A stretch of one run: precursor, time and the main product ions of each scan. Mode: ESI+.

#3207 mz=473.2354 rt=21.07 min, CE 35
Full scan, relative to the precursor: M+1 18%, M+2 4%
133.1634 24
175.0811 13
203.0848 5
221.0452 7
253.2093 15
258.7862 19
264.3253 16
265.2024 100
279.1581 5
294.9147 16
302.2566 6
343.4039 5
368.4504 67
399.1960 5
427.2440 4
455.2559 17

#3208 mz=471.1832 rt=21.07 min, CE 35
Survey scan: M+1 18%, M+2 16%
182.8590 6
189.0884 8
223.1611 5
240.9760 8
259.1352 26
263.1209 31
277.0087 6
290.9970 9
295.0192 36
301.2381 4
307.1337 4
323.1228 16
338.9640 48
340.3835 18
358.2822 11
367.2550 11
377.1315 6
379.1645 23
381.3480 9
382.6916 5
389.0146 5
405.2810 8
406.2667 4
407.4392 4
424.0102 13
425.2152 100
453.1086 14

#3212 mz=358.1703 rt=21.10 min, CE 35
114.9224 7
208.8661 10
258.7645 32
294.8629 100
296.0120 12
339.9477 6
340.8066 48

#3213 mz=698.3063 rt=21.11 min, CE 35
351.1686 28
363.3542 81
477.2762 34
523.4810 44
599.1882 19
601.3598 33
611.7307 100
617.9080 33
655.6201 59
662.4234 41

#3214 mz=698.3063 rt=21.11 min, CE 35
287.1604 100
473.8917 28
506.2219 59
524.0617 15

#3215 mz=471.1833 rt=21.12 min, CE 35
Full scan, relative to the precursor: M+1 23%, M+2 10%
208.9476 7
231.0875 4
240.9159 7
245.2196 9
259.1850 30
259.8176 5
262.9459 50
277.0854 6
291.1653 5
293.3274 12
295.0652 35
323.0471 18
335.1526 5
339.1876 42
341.0422 8
347.0037 6
367.4315 7
379.1265 7
392.9603 7
395.2340 7
397.0800 10
425.0911 100
453.1618 5

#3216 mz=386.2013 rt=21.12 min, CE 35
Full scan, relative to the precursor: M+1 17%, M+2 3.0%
115.0198 40
163.1774 8
178.0541 11
200.9024 11
201.9621 7
221.0559 6
242.0599 4
247.1481 5
254.1476 20
259.1330 68
273.1292 16
276.1394 4
277.2826 24
281.9644 16
295.2553 100
296.2152 6
297.2614 7
297.9521 4
304.1762 9
305.3383 14
313.0847 15
315.1794 7
318.3428 15
319.3948 28
324.6849 86
327.3726 7
342.1049 6
366.1417 39
367.0890 54
368.2248 5
368.9411 9
370.3928 21

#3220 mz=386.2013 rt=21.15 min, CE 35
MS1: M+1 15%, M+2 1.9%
115.1111 39
127.0501 6
133.0883 5
136.0397 4
144.8836 14
165.0632 10
177.9486 17
209.0075 30
222.9899 5
241.0584 6
254.1752 10
256.1244 12
259.1714 37
263.1588 9
265.1612 8
273.0363 28
281.3156 15
282.1300 31
294.7261 100
296.1801 4
311.9357 7
322.9654 27
327.8593 5
333.1402 9
337.3594 7
341.9614 45
352.0501 12
357.1904 8
361.6704 13
362.8602 18
365.3346 5
366.1527 21
367.2621 30
371.2054 10

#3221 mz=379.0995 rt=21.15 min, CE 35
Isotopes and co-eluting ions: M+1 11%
205.1944 9
247.1633 100
264.9446 8
275.3329 6
276.9578 7
295.0612 7
305.2048 4
313.2060 26
321.1984 7
322.9744 7
332.1328 4
333.2228 17
343.1703 10
349.4039 8
350.8936 4
360.3526 20
361.2451 48

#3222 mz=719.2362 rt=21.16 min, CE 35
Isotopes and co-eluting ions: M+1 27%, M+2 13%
395.1453 34
512.9239 58
515.4962 18
527.1282 81
537.0618 50
543.4534 100
545.5493 20
569.3743 34
587.4046 25
701.0895 92

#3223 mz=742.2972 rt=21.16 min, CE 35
402.3941 17
503.9111 20
571.0870 43
580.2775 100
683.4016 34
696.2039 20
723.8709 63

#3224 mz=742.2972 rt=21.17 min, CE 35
216.5031 36
271.2553 50
430.5532 39
641.8963 100
677.2589 73

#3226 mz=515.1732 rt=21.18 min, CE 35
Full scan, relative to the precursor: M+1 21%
162.7959 6
292.8820 13
302.9003 4
306.9584 6
320.3729 14
321.0837 37
338.2237 8
338.8981 86
385.1673 10
469.0262 100

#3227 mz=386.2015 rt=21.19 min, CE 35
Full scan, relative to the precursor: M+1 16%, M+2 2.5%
114.8760 19
133.1342 8
163.1701 9
178.1231 28
204.9158 10
206.0815 5
207.0573 6
223.1923 11
229.0588 12
235.0544 8
238.2098 8
253.9828 14
258.8188 80
261.2930 7
262.1380 7
265.9608 5
273.2715 14
277.1765 4
282.1544 18
288.2192 11
294.9950 100
298.2895 19
301.9424 6
310.9236 5
321.0862 10
324.6868 5
329.2448 5
332.9706 7
342.0949 11
366.1358 17

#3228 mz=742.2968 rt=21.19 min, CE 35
479.4214 48
527.6364 46
536.5284 12
639.1210 48
653.3492 100

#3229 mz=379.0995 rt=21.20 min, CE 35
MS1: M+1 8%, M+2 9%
130.9426 10
247.0909 100
248.1354 5
248.8766 14
277.1198 6
289.0028 20
290.9329 7
313.1873 5
321.0048 8
330.7291 6
331.3353 10
333.2057 12
343.0335 19
349.0350 11
361.2260 71

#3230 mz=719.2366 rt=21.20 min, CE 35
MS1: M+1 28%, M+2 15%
379.4170 38
381.3677 100
395.1611 23
473.2330 12
495.0976 24
534.9566 22

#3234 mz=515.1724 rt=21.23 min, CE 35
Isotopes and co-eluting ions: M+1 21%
162.9323 7
292.9893 11
306.9093 9
320.2297 8
320.9300 39
338.8827 90
384.9034 9
468.9982 100

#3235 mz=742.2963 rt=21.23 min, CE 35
488.3890 31
542.7440 32
565.4589 16
653.1671 100
697.5993 38
725.7675 21

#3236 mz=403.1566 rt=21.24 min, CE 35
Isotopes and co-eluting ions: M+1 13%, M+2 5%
303.0297 4
320.3679 12
320.9876 51
321.9368 7
338.3634 23
338.9828 100
339.9875 11
384.9093 5

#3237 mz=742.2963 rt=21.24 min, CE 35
534.3432 57
707.4477 100

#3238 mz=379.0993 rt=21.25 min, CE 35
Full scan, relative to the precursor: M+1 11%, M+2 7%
152.8735 5
171.1864 8
203.0881 5
217.0030 5
239.1790 5
247.0759 100
248.0106 4
249.1226 18
257.1332 5
272.0858 6
276.0461 14
276.9739 18
288.1156 4
313.2742 10
316.0035 6
332.1209 6
333.7248 7
342.2125 5
343.1615 12
360.1338 18
361.1572 82

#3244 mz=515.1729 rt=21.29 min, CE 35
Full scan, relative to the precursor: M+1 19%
162.9507 6
293.1116 11
307.0117 9
320.2936 9
321.0025 38
338.8434 78
384.3671 5
385.1216 8
468.9752 100

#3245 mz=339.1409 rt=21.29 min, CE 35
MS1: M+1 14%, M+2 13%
130.9400 100
162.9483 5
208.9528 6
292.2258 5
292.8848 44
321.0981 7

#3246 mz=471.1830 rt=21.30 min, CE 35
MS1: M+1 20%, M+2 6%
264.0815 4
277.0041 7
278.0941 7
279.0949 7
302.2321 11
323.1018 22
324.1097 9
335.1851 5
340.0288 5
367.9620 94
379.2052 9
380.1182 9
395.1739 15
407.1653 11
408.2008 6
425.1394 100
426.2558 54

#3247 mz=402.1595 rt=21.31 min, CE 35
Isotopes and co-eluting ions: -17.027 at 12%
162.8953 4
320.2533 13
320.9250 58
338.3490 23
338.9532 100

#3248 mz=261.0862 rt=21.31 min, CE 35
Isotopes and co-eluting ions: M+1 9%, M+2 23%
130.9606 100

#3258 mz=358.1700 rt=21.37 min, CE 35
114.9676 8
208.9240 12
258.8408 37
293.0644 12
294.9802 100
340.0731 13
340.8594 42

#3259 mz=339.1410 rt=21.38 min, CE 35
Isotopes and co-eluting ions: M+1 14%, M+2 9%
130.9789 100
208.8422 7
292.2323 6
293.0140 48
321.0667 4

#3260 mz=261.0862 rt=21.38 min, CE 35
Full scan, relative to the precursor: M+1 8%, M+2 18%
130.9319 100

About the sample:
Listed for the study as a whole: Petroselinum crispum, blank sample
MS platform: LTQ-FT (Thermo Fisher Scientific)
Run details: organism: Petroselinum crispum; cultivar: Paramount; tissue: root
Title: LC-MS analysis of parsley
